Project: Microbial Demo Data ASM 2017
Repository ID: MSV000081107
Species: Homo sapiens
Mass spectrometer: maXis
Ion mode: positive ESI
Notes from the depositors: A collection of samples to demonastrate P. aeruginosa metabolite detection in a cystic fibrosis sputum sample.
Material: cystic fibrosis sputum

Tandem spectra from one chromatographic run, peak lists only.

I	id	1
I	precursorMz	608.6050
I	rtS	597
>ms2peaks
100.0781,15%
101.0712,100%
102.0666,12%
112.0730,12%
135.0811,11%
150.0629,14%
233.0210,11%
235.0737,11%
236.1081,16%
243.2106,16%
263.1625,14%
269.0578,11%
307.1128,12%
311.1602,15%
435.2672,13%
518.5643,12%
605.4280,12%
606.6851,13%
//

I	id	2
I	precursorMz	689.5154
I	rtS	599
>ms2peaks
149.0126,14%
151.0873,13%
165.1340,11%
184.0720,32%
192.1297,11%
194.1381,13%
236.2301,12%
269.2500,11%
280.3047,13%
305.2795,13%
406.1669,15%
431.0552,13%
483.3666,14%
497.5906,12%
522.5924,12%
552.5095,15%
591.3875,11%
689.5142,100%
//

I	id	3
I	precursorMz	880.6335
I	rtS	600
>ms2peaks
101.0970,13%
185.0786,15%
256.2668,14%
282.2768,21%
283.9963,26%
285.0577,16%
305.9808,38%
306.9910,23%
323.0110,13%
538.5203,40%
539.5252,28%
556.5309,100%
557.5451,51%
557.5841,17%
578.5263,13%
603.5477,22%
606.5497,16%
809.5773,17%
//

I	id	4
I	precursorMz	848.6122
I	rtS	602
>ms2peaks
184.0725,34%
250.2537,82%
251.2582,23%
264.2704,19%
265.2711,15%
268.2672,21%
282.2779,12%
488.4876,16%
489.4843,16%
506.4946,100%
507.5006,24%
508.5010,16%
577.5255,12%
605.5380,11%
782.5781,32%
783.5722,13%
830.5933,15%
831.5938,12%
//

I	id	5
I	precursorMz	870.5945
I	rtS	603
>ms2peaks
121.0953,14%
124.0842,14%
164.9228,15%
175.0714,14%
184.0739,37%
277.1366,19%
305.9768,26%
323.2907,16%
352.2931,15%
416.3353,14%
492.1579,18%
511.1643,15%
742.5529,15%
782.5709,30%
809.6158,14%
810.5846,19%
854.5058,19%
870.5914,100%
//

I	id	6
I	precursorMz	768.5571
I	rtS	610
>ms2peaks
120.9663,28%
146.9785,22%
150.1335,18%
164.0084,30%
184.0728,100%
184.1079,16%
194.9990,17%
260.1618,16%
508.5560,22%
563.5323,20%
599.5080,18%
625.5140,20%
627.5267,29%
707.5135,19%
708.5131,19%
709.5113,33%
726.5098,20%
766.5378,22%
//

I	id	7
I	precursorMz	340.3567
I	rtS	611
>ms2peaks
80.9482,7%
88.0775,10%
99.0761,7%
126.9743,5%
173.1111,8%
187.1037,7%
187.1391,5%
226.1322,6%
237.1411,5%
241.1435,8%
245.8927,6%
261.1374,6%
268.2986,8%
284.2854,8%
296.1511,5%
296.2571,6%
301.1391,7%
340.3568,100%
//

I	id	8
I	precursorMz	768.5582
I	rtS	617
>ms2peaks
164.0068,26%
165.0171,13%
184.0733,100%
185.0789,15%
195.0101,15%
230.1899,13%
247.2486,13%
260.1689,21%
260.2000,12%
261.1653,31%
265.2537,12%
361.2816,13%
508.5539,17%
605.5572,20%
627.5273,20%
710.5050,18%
723.4969,17%
725.4986,13%
//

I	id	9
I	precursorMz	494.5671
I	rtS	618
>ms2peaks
162.0504,19%
174.1176,10%
177.0996,8%
178.1089,11%
210.0427,8%
254.2903,10%
265.1403,9%
272.2920,10%
308.3339,10%
317.3239,9%
323.9160,9%
336.7977,10%
362.8057,8%
382.1672,8%
404.4191,8%
410.7963,8%
475.8582,13%
494.5652,100%
//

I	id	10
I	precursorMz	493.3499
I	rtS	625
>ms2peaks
109.1004,21%
127.1112,53%
128.1127,25%
133.0856,23%
253.0398,62%
256.2665,25%
272.2232,24%
309.1083,32%
310.1147,26%
318.3013,21%
318.7944,30%
327.2512,100%
349.2349,71%
350.2383,38%
365.1703,29%
421.2302,31%
455.3125,23%
493.3459,63%
//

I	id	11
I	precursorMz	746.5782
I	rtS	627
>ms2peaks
81.0682,8%
95.0905,9%
96.0914,7%
109.1045,8%
153.1663,6%
184.0723,100%
185.0786,16%
231.1310,7%
267.2718,12%
274.0793,6%
306.2421,7%
341.3448,6%
603.5483,16%
604.5328,12%
605.3621,6%
605.5487,32%
606.5536,23%
684.5073,11%
//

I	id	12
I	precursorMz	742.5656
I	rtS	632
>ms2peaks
143.8198,10%
146.9839,12%
151.1217,11%
155.0075,11%
181.7887,13%
184.0730,100%
185.0756,21%
267.2762,11%
392.2942,16%
439.3665,12%
541.2051,12%
599.3722,10%
603.5363,27%
605.5468,31%
605.6569,15%
674.6215,13%
675.5460,11%
683.5031,26%
//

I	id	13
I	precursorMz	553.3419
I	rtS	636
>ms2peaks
233.0241,14%
255.2957,14%
282.3105,13%
282.3455,14%
284.2962,14%
296.3332,13%
298.3419,18%
299.2868,16%
303.3067,17%
363.1838,13%
452.3993,15%
486.3829,13%
497.2827,38%
498.2810,21%
498.3673,14%
509.5506,23%
550.6282,100%
551.6316,36%
//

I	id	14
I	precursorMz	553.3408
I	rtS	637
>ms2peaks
158.9601,13%
165.0985,17%
225.0580,13%
254.2877,23%
280.2685,13%
282.3143,38%
283.3173,20%
284.2573,13%
354.3770,17%
441.2228,17%
442.2168,19%
453.3978,13%
497.2780,34%
498.2794,39%
508.5412,18%
509.5438,18%
550.6254,100%
551.6340,46%
//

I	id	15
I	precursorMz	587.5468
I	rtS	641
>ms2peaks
163.0383,9%
171.1474,9%
176.0609,10%
184.8863,10%
185.8904,12%
200.9494,10%
205.8967,11%
210.0535,12%
255.0000,10%
284.2857,12%
308.2875,11%
323.2141,11%
461.3510,9%
529.1965,9%
546.1169,11%
571.2387,9%
585.4702,19%
587.5487,100%
//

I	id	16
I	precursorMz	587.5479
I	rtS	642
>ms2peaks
135.1155,6%
151.0700,7%
153.1219,8%
167.0475,7%
191.1800,7%
243.2969,8%
270.2585,11%
281.7873,7%
298.2416,6%
311.2893,8%
419.1770,6%
459.3163,6%
545.3596,8%
569.5767,6%
572.5123,6%
584.5948,12%
585.4601,8%
587.5444,100%
//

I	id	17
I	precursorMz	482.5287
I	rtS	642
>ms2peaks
97.1014,12%
158.9672,10%
162.0194,11%
162.0548,14%
184.8889,10%
200.8788,14%
218.0510,13%
226.2478,16%
230.2442,13%
254.2852,22%
258.2813,11%
282.3250,20%
296.3496,11%
312.0333,10%
318.9785,12%
464.5117,19%
480.5031,10%
482.5281,100%
//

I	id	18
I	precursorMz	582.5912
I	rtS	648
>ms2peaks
89.0580,15%
107.9655,18%
135.0811,19%
189.0069,15%
210.0883,14%
280.2549,16%
281.2945,26%
282.2792,100%
282.3160,43%
283.2747,17%
283.3249,14%
299.3036,24%
310.3051,16%
429.0519,17%
430.3664,15%
450.4983,15%
537.5848,17%
568.5676,17%
//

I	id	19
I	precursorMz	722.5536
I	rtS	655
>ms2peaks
48.9356,11%
112.1193,10%
120.9663,17%
156.9488,9%
176.0585,11%
184.0742,45%
184.1035,10%
218.9271,11%
225.2249,11%
392.1993,12%
473.3585,10%
554.3945,10%
592.5438,14%
605.5471,16%
627.5251,15%
718.8058,16%
719.5789,11%
722.5565,100%
//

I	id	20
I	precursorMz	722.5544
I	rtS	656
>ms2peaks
113.0179,4%
176.0692,4%
184.0722,17%
213.1161,5%
216.9230,4%
231.0197,5%
265.1885,5%
267.2676,4%
323.1898,5%
343.2507,4%
437.2065,4%
522.6150,4%
606.5590,7%
627.5347,5%
628.5281,5%
720.4863,4%
720.6185,4%
722.5549,100%
//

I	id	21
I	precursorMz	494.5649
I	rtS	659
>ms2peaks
172.0121,12%
176.0637,11%
179.0676,12%
188.9441,11%
250.2484,11%
253.0392,12%
254.2768,16%
282.2786,12%
318.8300,12%
319.8034,12%
337.8213,11%
354.8148,11%
386.8205,13%
474.4836,11%
478.7366,13%
479.2717,12%
490.8075,13%
494.5632,100%
//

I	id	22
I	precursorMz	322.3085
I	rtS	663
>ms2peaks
50.9924,8%
97.0524,13%
109.0769,8%
110.0588,12%
153.1090,12%
170.0664,9%
182.1064,9%
194.1508,9%
209.8105,12%
223.1905,9%
233.1014,7%
240.1835,7%
265.1219,9%
266.1392,11%
277.1338,8%
288.1349,7%
296.1738,8%
322.3066,100%
//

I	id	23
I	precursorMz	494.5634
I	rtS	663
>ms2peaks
90.9736,12%
147.0141,12%
152.0065,16%
187.0358,27%
218.9198,14%
226.9481,13%
242.2906,12%
252.8703,14%
254.2876,16%
255.2432,13%
266.9538,13%
271.3139,16%
283.1626,12%
296.1157,12%
336.8042,12%
376.3417,14%
453.3349,13%
494.5646,100%
//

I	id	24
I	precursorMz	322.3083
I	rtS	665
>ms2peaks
80.9479,14%
82.9435,12%
90.9774,11%
97.1030,17%
110.0588,38%
130.0906,14%
134.0910,11%
138.0888,11%
150.1301,14%
152.1071,11%
153.0746,13%
164.0925,14%
207.1699,11%
208.1668,11%
230.0914,12%
251.1250,12%
317.1408,17%
322.3093,100%
//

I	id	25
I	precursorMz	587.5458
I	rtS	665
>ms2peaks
90.9758,7%
124.0478,7%
127.1140,9%
146.0689,7%
162.0495,8%
198.1493,7%
276.0304,6%
327.2541,10%
355.2794,10%
356.3354,7%
356.9511,8%
377.2653,8%
378.2155,7%
500.4757,6%
521.3765,29%
521.6816,7%
522.3786,13%
587.5465,100%
//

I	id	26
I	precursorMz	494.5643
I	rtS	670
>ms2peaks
133.9948,11%
158.9632,17%
162.0462,10%
176.0675,11%
187.0385,11%
190.0251,9%
195.9673,9%
210.0620,10%
213.1213,10%
253.0702,9%
260.9479,9%
278.9149,9%
284.9831,9%
301.2081,13%
308.9543,10%
328.0276,9%
471.8009,11%
494.5637,100%
//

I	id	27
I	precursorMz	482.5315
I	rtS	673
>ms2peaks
111.0511,10%
176.0726,12%
177.9901,10%
207.1665,11%
210.1413,10%
226.2571,18%
227.2563,10%
240.2725,19%
244.8856,9%
254.2866,54%
282.3176,10%
282.3535,10%
345.6982,11%
464.5273,16%
465.5276,10%
480.5126,11%
480.5525,14%
482.5315,100%
//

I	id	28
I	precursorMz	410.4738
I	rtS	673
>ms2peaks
87.9793,12%
131.0802,12%
151.0124,11%
176.0641,12%
178.0909,9%
184.8870,10%
190.1026,13%
214.2552,11%
219.0723,11%
229.0518,12%
242.2826,10%
298.9651,9%
306.1467,10%
343.1379,9%
343.2263,10%
383.2534,11%
389.1719,11%
410.4739,100%
//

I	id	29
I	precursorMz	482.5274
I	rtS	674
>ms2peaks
91.9950,12%
104.0055,11%
137.0634,10%
152.0096,11%
184.8922,11%
210.1916,14%
212.0459,14%
254.2827,40%
255.2947,13%
258.2800,22%
286.3067,13%
307.8929,11%
356.1481,12%
384.2474,14%
445.0038,13%
464.5226,22%
479.1138,10%
482.5270,100%
//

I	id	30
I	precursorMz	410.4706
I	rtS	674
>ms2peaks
158.9646,10%
177.0617,11%
182.8859,9%
193.0866,9%
201.1718,11%
210.0849,9%
213.1183,8%
214.0014,10%
226.9520,11%
244.2931,9%
249.1515,8%
294.1395,8%
316.0949,8%
343.1353,10%
351.1314,11%
370.1677,9%
394.1376,7%
410.4724,100%
//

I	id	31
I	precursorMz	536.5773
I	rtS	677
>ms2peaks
83.0602,5%
85.0302,5%
172.0021,6%
174.0574,5%
184.8907,13%
190.0192,7%
254.2792,8%
256.2659,8%
281.2956,6%
282.1858,6%
282.2801,30%
282.3173,8%
283.2797,10%
284.2947,19%
299.3127,10%
300.3055,8%
534.5679,5%
536.5778,100%
//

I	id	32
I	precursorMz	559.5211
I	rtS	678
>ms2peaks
101.0677,11%
104.0088,11%
107.9623,9%
134.0261,11%
186.0250,12%
226.9524,14%
284.8215,11%
289.1150,9%
294.9272,11%
320.1508,9%
355.0385,9%
361.1815,9%
384.1345,9%
498.3622,10%
556.5306,12%
556.5869,10%
557.5721,9%
559.5191,100%
//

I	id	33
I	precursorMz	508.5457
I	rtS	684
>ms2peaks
125.1158,4%
184.8886,5%
236.2361,14%
254.2873,6%
256.2671,13%
264.2679,21%
265.2743,8%
266.1609,4%
266.2841,5%
269.1497,4%
270.3348,4%
282.3192,4%
284.2666,4%
284.2904,6%
292.7346,4%
341.3497,4%
492.5548,5%
508.5475,100%
//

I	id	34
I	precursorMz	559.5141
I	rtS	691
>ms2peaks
120.9876,12%
140.9732,15%
158.9595,15%
161.0369,12%
176.0717,17%
196.8621,16%
217.1044,13%
232.1176,12%
240.2713,14%
242.8449,13%
249.1553,13%
281.0043,13%
284.8159,14%
298.2628,14%
356.0740,12%
522.5601,12%
556.5829,25%
559.5174,100%
//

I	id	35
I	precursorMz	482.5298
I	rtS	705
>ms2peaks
80.9484,17%
135.0055,13%
147.0393,15%
161.0446,12%
176.0676,14%
230.1322,12%
231.2463,12%
232.2540,12%
240.2789,16%
254.2821,22%
270.3115,11%
278.0730,13%
281.0344,14%
286.3061,15%
330.1489,13%
464.5213,23%
465.5115,12%
482.5273,100%
//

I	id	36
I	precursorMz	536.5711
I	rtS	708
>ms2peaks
104.0054,8%
124.0827,9%
147.0093,9%
188.9672,8%
215.9998,8%
227.0077,8%
254.2835,12%
260.9529,9%
282.2731,22%
282.3047,8%
283.2903,12%
284.2946,12%
299.1194,9%
299.3060,8%
479.5292,8%
534.5405,8%
534.5847,11%
536.5705,100%
//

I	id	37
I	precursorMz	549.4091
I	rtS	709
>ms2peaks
101.0719,48%
106.9676,32%
155.1421,100%
173.0138,32%
183.1597,32%
189.0852,42%
213.0075,37%
218.9171,32%
282.3094,33%
298.3059,33%
332.8942,38%
343.7828,36%
355.2827,85%
383.3036,51%
405.3023,44%
464.5014,37%
505.3070,35%
549.4079,91%
//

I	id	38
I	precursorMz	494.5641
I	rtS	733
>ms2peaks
80.9463,12%
90.9765,18%
134.9988,12%
190.8912,14%
198.0653,15%
235.0089,12%
254.2832,17%
255.2947,12%
256.1912,13%
298.9728,12%
311.2256,13%
335.1581,12%
339.1710,14%
340.6796,12%
362.1754,14%
437.0092,14%
492.2734,12%
494.5638,100%
//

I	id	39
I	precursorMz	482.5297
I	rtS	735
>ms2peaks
162.0428,11%
176.0618,10%
184.9842,10%
186.9034,13%
189.1029,11%
226.2562,11%
227.1177,12%
228.2305,10%
230.2682,10%
233.0275,10%
238.0123,10%
246.1027,12%
247.9930,10%
254.2833,20%
282.3140,10%
443.2881,10%
465.5106,14%
482.5282,100%
//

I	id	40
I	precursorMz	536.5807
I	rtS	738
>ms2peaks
135.0012,11%
162.0499,12%
176.0662,14%
212.2373,17%
213.0026,11%
216.9207,11%
232.8994,11%
233.9229,11%
254.2822,11%
271.0208,13%
281.2937,11%
282.2821,32%
282.3152,18%
283.2860,19%
288.1230,13%
351.1208,13%
534.5571,15%
536.5767,100%
//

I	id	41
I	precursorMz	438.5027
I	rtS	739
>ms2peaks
90.9759,10%
104.0104,11%
119.9989,11%
135.0058,11%
147.0100,11%
158.9596,10%
167.0064,13%
176.0632,9%
190.0327,8%
206.0877,10%
211.1206,9%
215.2537,10%
237.1258,10%
242.2828,15%
286.2865,9%
324.3583,8%
378.0265,10%
438.5018,100%
//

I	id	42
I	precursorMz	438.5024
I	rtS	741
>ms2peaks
85.1034,11%
87.9789,16%
104.0058,11%
134.9994,9%
158.0216,10%
167.0069,9%
176.0665,14%
198.2173,12%
209.1071,9%
215.2515,10%
227.0306,12%
230.2106,11%
233.0424,10%
254.1410,10%
270.3139,10%
346.7916,10%
353.3338,10%
438.5034,100%
//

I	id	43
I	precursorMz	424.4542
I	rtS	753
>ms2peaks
102.0893,13%
162.0485,8%
162.9938,13%
165.0151,10%
184.8903,8%
190.0233,8%
200.2068,10%
201.2066,14%
218.9607,8%
227.1007,7%
228.2336,16%
229.2465,7%
234.0309,9%
256.2635,9%
257.2664,8%
270.2802,8%
296.3326,8%
424.4512,100%
//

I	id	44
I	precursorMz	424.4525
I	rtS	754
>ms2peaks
88.0723,13%
102.0916,9%
114.0899,8%
147.0105,7%
162.9961,7%
184.8858,8%
186.1838,8%
200.2045,26%
206.1627,8%
228.2359,19%
229.2341,7%
229.9756,7%
256.2680,12%
268.8137,7%
296.3279,11%
304.8323,7%
418.5114,7%
424.4523,100%
//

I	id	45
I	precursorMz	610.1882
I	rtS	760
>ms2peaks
147.0648,21%
149.0448,42%
167.0555,17%
221.0858,41%
239.0961,54%
267.0021,11%
281.0533,26%
285.0118,67%
286.0077,15%
299.0631,28%
300.0623,23%
355.0723,100%
356.0746,32%
357.0692,33%
400.9888,18%
415.0355,14%
418.9979,38%
419.9961,15%
//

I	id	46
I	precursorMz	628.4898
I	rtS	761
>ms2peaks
89.0601,12%
123.9378,12%
170.0652,10%
190.9087,15%
216.9262,11%
226.9460,21%
258.2809,11%
313.3105,10%
331.9470,13%
378.8209,12%
487.4409,12%
508.5735,10%
515.3112,11%
547.7274,14%
560.1583,10%
560.5027,100%
561.5019,54%
626.4920,10%
//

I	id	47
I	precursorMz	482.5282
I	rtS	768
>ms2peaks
97.1018,15%
104.0140,13%
158.9628,11%
177.0679,12%
199.0048,12%
226.2468,13%
254.2830,45%
258.2714,12%
267.9313,12%
270.3086,13%
273.0412,12%
274.1919,14%
282.3133,12%
286.3070,16%
302.7982,13%
312.0942,13%
464.5202,30%
482.5319,100%
//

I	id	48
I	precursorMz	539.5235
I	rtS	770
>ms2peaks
82.0634,7%
87.9751,6%
120.0058,6%
135.1146,6%
205.1249,6%
225.2520,8%
252.2717,13%
254.2820,9%
255.2899,6%
264.2676,100%
265.2715,17%
266.2766,10%
281.3037,6%
282.2803,29%
283.2801,9%
520.5901,6%
536.6085,11%
537.6085,8%
//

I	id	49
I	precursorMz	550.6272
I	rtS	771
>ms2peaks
151.0068,18%
168.9933,13%
174.0517,14%
197.9821,17%
222.0681,13%
225.0669,17%
226.0551,14%
233.0271,13%
235.0189,13%
244.0546,14%
254.2834,14%
263.2367,15%
276.8808,13%
281.2843,13%
283.2815,13%
310.7045,12%
352.4000,14%
550.6256,100%
//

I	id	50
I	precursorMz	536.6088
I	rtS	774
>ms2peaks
77.0368,17%
137.0030,13%
157.1079,14%
162.0498,12%
254.2834,14%
264.2695,100%
268.3045,20%
278.9183,16%
281.2904,17%
282.2741,62%
282.3096,33%
283.2801,20%
284.2976,26%
284.3459,14%
326.2803,13%
412.1738,18%
492.5399,19%
536.6130,63%
//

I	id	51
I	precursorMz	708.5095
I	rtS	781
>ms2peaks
440.2012,11%
449.4895,10%
495.2663,99%
496.2687,12%
551.3301,89%
551.4000,14%
551.4512,15%
552.3279,49%
553.3286,14%
607.3895,96%
608.3928,52%
609.3917,13%
639.5016,11%
663.4515,100%
663.5580,13%
664.4578,24%
665.4482,12%
688.4742,16%
//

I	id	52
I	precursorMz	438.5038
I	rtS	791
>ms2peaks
90.9744,14%
148.0803,10%
171.9968,7%
176.0668,11%
184.2064,7%
184.8842,7%
192.0834,9%
198.9992,8%
215.9961,8%
243.2824,9%
252.8722,14%
296.9945,9%
297.1556,8%
320.1561,7%
331.1323,9%
337.1917,8%
435.4216,8%
438.5030,100%
//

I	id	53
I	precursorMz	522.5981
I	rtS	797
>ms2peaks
184.0715,18%
184.8871,12%
185.0763,13%
205.1140,11%
218.8983,11%
244.8571,16%
249.9159,12%
259.1221,12%
260.8850,14%
270.3167,25%
309.1026,11%
397.8503,13%
433.2056,11%
442.7949,15%
476.1840,12%
480.0176,13%
482.2807,11%
522.5971,100%
//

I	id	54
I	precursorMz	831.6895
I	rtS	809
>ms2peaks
129.1003,13%
184.0730,100%
184.1145,21%
185.0760,12%
228.1312,13%
254.9435,10%
277.1788,16%
304.9453,10%
315.1672,12%
316.9626,12%
341.7497,11%
342.9009,12%
570.7206,11%
580.4849,12%
618.7647,15%
626.9058,12%
725.3876,12%
820.0904,11%
//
